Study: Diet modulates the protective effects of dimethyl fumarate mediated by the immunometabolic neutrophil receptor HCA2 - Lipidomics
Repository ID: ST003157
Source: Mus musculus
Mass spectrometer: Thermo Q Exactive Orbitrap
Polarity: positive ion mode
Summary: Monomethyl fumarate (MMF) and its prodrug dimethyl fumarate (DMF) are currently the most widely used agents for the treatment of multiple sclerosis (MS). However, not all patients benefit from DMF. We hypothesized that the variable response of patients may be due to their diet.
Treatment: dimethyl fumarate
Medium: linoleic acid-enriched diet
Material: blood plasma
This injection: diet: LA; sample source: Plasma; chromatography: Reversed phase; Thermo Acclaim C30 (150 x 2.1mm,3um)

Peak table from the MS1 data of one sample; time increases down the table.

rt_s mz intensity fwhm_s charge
703 2041.009 2.0e6 14 -
703 2440.797 2.0e6 13 -
703 1254.912 2.0e6 14 -
703 2039.498 1.9e6 17 1
703 2058.004 1.9e6 14 1
703 1627.701 1.9e6 20 -
703 2047.504 1.8e6 14 -
703 2030.506 1.8e6 10 -
703 2455.787 1.7e6 20 1
703 1645.699 1.7e6 17 -
703 2453.305 1.7e6 13 -
703 2031.004 1.7e6 17 1
703 2068.015 1.6e6 14 1
703 2018.985 1.6e6 20 1
703 1651.708 1.6e6 13 1
703 2019.497 1.6e6 23 1
703 2056.519 1.5e6 13 2
703 2028.497 1.5e6 17 -
703 2086.002 1.5e6 13 1
703 2110.503 1.4e6 13 -
703 1687.188 1.4e6 24 1
703 1704.700 1.3e6 20 -
703 1705.203 1.3e6 13 -
703 2097.995 1.3e6 24 2
703 2026.496 1.3e6 26 -
703 1664.191 1.2e6 20 -
703 2071.003 9.4e5 26 -
707 1252.403 6.6e6 21 2
707 812.493 2.5e6 23 -
707 1630.212 2.3e6 26 1
707 2044.012 1.6e6 13 1
707 2034.997 1.6e6 27 -
707 1639.195 1.5e6 17 2
707 1287.400 1.4e6 23 -
707 1738.195 1.4e6 23 -
707 1692.193 1.3e6 23 2
707 1701.189 1.0e6 26 -
710 796.584 6.6e6 36 -
710 1240.402 6.0e6 26 2
710 797.655 3.9e6 16 1
